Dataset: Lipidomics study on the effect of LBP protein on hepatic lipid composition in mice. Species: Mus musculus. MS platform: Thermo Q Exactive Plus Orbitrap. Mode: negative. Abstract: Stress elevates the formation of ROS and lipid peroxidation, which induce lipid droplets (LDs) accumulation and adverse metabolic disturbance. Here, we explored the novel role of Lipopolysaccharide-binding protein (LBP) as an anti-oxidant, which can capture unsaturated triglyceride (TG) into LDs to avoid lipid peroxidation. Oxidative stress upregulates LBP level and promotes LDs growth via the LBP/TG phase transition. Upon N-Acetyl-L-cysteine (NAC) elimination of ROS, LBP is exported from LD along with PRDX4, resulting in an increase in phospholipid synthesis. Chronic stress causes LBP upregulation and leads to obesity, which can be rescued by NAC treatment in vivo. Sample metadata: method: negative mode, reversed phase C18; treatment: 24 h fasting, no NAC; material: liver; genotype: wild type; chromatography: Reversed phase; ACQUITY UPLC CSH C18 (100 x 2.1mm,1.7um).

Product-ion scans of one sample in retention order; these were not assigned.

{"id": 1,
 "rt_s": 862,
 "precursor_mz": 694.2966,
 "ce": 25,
 "peaks": [[237.2222,5],[263.2382,5],[349.3474,3],[366.3726,4],[367.3582,3],[392.3895,16],[408.3841,3],[616.6027,4],[618.6215,6],[648.6307,100]]}

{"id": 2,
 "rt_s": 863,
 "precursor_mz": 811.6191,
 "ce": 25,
 "peaks": [[115.9197,100],[116.9198,53],[117.9177,40],[139.9364,11],[144.8913,13],[152.9948,19],[158.9747,51],[159.9751,42],[160.9734,23],[162.8928,30],[283.2635,37],[284.2668,24],[301.2042,13],[301.2374,22],[420.2623,15],[474.9441,12],[724.5001,43],[743.5510,38]]}

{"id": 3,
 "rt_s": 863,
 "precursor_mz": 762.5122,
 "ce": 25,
 "peaks": [[112.9845,100],[255.2331,3],[327.2326,4],[762.5072,2]]}

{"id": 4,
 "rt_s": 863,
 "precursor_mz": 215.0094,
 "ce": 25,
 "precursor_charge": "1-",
 "peaks": [[215.0093,100],[215.0486,1],[215.0587,1],[215.1271,1]]}

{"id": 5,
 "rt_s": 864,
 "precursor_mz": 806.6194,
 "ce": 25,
 "peaks": [[98.9381,7],[113.9253,100],[156.9801,73],[157.0497,6],[157.0864,6],[158.8924,9],[255.2320,19],[281.2458,5],[282.2516,6],[283.2592,8],[301.2049,10],[301.2404,8],[303.2334,8],[435.0936,5],[628.5276,8],[738.5079,7],[746.5662,9]]}

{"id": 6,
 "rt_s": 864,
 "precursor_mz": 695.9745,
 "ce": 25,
 "peaks": [[237.2225,4],[263.2375,2],[264.2418,2],[350.3517,2],[366.3750,3],[367.3696,3],[392.3905,9],[393.3933,10],[409.3875,2],[617.6089,3],[619.6234,5],[648.6309,4],[649.6343,100],[650.6387,8]]}

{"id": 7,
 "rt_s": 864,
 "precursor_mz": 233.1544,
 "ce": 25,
 "peaks": [[77.0359,2],[97.0645,5],[100.9248,4],[115.9197,2],[116.9199,5],[117.9279,2],[144.9509,2],[145.9225,2],[159.0652,10],[164.9263,6],[176.9418,5],[188.9416,8],[189.0922,2],[195.2468,2],[231.2776,3],[233.1543,100]]}

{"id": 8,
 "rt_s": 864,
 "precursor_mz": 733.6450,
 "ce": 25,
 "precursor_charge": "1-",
 "peaks": [[80.9154,4],[82.9531,6],[83.0239,21],[84.0080,100],[110.9361,4],[301.2424,6],[392.3916,8],[502.2788,4],[618.6289,4],[648.6295,40]]}

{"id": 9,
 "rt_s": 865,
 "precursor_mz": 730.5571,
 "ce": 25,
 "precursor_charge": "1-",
 "peaks": [[78.9178,10],[80.9157,100],[301.2353,3],[730.5605,3]]}

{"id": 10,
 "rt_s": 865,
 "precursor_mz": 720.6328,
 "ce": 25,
 "peaks": [[114.8545,5],[201.9615,5],[229.1344,8],[259.1358,5],[301.2421,5],[422.0446,6],[557.8154,6],[674.4167,5],[674.6381,100],[704.2639,6]]}

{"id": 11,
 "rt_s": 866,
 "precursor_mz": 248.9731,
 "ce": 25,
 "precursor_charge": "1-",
 "peaks": [[112.9846,7],[154.9730,1],[248.9728,100]]}

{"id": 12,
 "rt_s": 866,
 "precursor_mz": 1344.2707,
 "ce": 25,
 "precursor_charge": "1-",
 "peaks": [[78.6743,16],[87.6579,14],[98.2737,22],[168.0508,15],[301.2168,48],[648.6297,100]]}

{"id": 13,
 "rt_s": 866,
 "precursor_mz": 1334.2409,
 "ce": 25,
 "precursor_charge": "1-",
 "peaks": [[78.6732,34],[83.3469,27],[301.2123,100],[576.9922,37]]}

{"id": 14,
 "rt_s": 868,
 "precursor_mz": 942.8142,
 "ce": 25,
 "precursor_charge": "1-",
 "peaks": [[112.9849,10],[221.1548,54],[236.1050,100],[293.1759,81],[301.2379,21],[501.2164,6]]}

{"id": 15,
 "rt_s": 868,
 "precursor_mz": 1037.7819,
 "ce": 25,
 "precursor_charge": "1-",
 "peaks": [[110.9474,5],[112.9853,4],[136.8695,5],[240.1982,4],[279.1986,7],[279.2326,100],[281.2485,100],[283.2651,17],[301.2336,14],[468.9289,4],[980.2964,5],[1037.7805,63]]}

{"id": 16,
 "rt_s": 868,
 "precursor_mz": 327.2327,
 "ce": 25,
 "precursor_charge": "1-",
 "peaks": [[75.0075,20],[229.1951,19],[283.2435,53],[301.2207,34],[303.8281,12],[327.2307,100]]}

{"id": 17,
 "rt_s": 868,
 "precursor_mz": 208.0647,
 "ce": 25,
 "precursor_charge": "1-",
 "peaks": [[110.9327,2],[164.1076,3],[208.0643,100]]}

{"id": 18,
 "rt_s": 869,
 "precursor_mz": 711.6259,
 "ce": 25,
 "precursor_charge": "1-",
 "peaks": [[83.7761,52],[141.4710,54],[301.2372,100]]}

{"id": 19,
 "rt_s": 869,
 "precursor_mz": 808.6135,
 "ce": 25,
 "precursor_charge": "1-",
 "peaks": [[99.9248,3],[100.9325,9],[115.9197,100],[116.9272,3],[158.9746,77]]}

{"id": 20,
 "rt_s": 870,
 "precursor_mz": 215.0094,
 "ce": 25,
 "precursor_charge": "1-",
 "peaks": [[215.0092,100],[215.0482,1],[215.0585,1],[215.1276,1]]}

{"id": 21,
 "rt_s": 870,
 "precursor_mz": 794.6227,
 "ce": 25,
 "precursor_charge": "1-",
 "peaks": [[115.9198,2],[144.9910,4],[219.0653,3],[283.2657,3],[301.2248,5],[303.2339,7],[331.2690,2],[409.7556,2],[533.8438,2],[742.5502,3],[748.5551,2],[764.5909,7],[779.5979,100],[794.6274,66]]}

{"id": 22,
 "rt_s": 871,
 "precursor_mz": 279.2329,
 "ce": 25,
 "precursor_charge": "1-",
 "peaks": [[242.8003,2],[279.2323,100]]}

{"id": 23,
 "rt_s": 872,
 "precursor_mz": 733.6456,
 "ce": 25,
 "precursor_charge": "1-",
 "peaks": [[77.9512,36],[84.0079,100],[90.0018,42],[525.5553,38],[648.6341,47]]}

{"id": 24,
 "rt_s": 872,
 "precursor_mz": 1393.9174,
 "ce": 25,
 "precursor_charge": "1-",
 "peaks": [[78.9580,39],[109.9889,27],[134.1224,25],[152.9947,51],[253.2175,31],[279.2318,91],[301.2195,100],[488.3817,31],[579.5699,27],[626.3635,33],[870.9019,32]]}

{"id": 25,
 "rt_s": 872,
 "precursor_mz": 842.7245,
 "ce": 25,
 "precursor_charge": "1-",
 "peaks": [[87.0923,29],[93.9568,27],[134.0955,24],[197.2083,24],[279.2329,100],[738.3343,29]]}

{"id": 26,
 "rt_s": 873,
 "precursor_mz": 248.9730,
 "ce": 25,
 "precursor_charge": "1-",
 "peaks": [[112.9846,14],[154.9729,2],[248.9729,100]]}

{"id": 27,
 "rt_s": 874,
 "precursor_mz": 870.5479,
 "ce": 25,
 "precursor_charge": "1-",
 "peaks": [[93.6719,12],[98.2767,15],[112.9848,100],[126.2291,12],[144.9060,17],[286.6591,14]]}

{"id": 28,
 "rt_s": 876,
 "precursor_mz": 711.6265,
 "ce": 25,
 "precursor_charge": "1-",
 "peaks": [[89.0166,31],[89.0781,31],[129.1334,33],[301.2269,97],[665.6553,100]]}

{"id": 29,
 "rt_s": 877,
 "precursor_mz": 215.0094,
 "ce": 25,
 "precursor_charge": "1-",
 "peaks": [[214.9594,1],[215.0092,100],[215.0483,1],[215.0569,1],[215.1275,1]]}

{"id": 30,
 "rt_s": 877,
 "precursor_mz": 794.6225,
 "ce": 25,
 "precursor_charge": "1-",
 "peaks": [[110.9467,2],[219.0659,5],[230.9535,2],[283.2635,2],[303.2335,4],[764.5768,12],[779.5987,100],[779.7622,3],[794.6231,65]]}

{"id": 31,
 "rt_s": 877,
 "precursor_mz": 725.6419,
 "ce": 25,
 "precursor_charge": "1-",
 "peaks": [[78.0798,66],[168.8873,71],[206.2378,64],[301.2333,100],[591.1833,70]]}

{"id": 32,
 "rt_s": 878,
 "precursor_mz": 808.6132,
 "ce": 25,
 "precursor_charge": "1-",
 "peaks": [[100.9325,7],[108.9515,5],[115.9197,100],[158.9746,81],[301.2181,31],[628.4023,6]]}

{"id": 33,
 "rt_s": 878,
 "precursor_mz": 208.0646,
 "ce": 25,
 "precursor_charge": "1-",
 "peaks": [[123.0114,2],[135.0300,2],[152.9968,2],[159.8582,2],[163.8459,2],[164.1072,3],[208.0642,100]]}

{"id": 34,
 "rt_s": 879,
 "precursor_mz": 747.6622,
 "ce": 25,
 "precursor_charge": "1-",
 "peaks": [[84.0081,93],[149.1174,22],[169.1477,21],[281.2489,34],[283.2650,24],[301.2279,53],[309.7467,22],[480.2693,20],[662.6508,40],[687.5453,100]]}

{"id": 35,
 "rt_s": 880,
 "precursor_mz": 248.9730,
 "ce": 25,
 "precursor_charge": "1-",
 "peaks": [[112.9846,7],[154.9726,1],[248.9729,100]]}

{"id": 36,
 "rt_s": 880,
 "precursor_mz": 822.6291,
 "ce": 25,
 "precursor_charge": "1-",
 "peaks": [[99.9247,3],[100.9327,8],[115.9196,100],[116.9275,4],[127.9600,2],[144.9031,2],[158.9746,72],[168.0531,2],[213.0205,2],[301.2061,4],[495.4432,2]]}

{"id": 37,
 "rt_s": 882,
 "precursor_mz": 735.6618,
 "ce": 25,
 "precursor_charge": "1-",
 "peaks": [[84.0079,100],[240.2726,19],[375.9920,24],[650.6476,55],[689.6576,27]]}

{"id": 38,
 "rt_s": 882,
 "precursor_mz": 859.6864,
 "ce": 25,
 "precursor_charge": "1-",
 "peaks": [[78.9578,2],[110.9430,2],[144.9063,2],[168.0422,8],[175.0092,2],[208.0641,12],[301.2008,8],[301.2447,6],[318.7984,2],[685.0475,2],[724.7343,2],[799.4983,2],[799.6694,100]]}

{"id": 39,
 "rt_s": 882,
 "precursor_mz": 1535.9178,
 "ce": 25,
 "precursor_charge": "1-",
 "peaks": [[152.9948,12],[156.5471,9],[170.2965,8],[277.2180,31],[279.2332,75],[301.2048,20],[415.2256,13],[483.3094,10],[851.4237,18],[853.4359,21],[1467.9281,100]]}

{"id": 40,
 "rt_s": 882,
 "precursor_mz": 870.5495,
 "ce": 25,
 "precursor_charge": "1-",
 "peaks": [[112.9846,100],[272.2233,21],[377.2951,18],[417.2162,19]]}
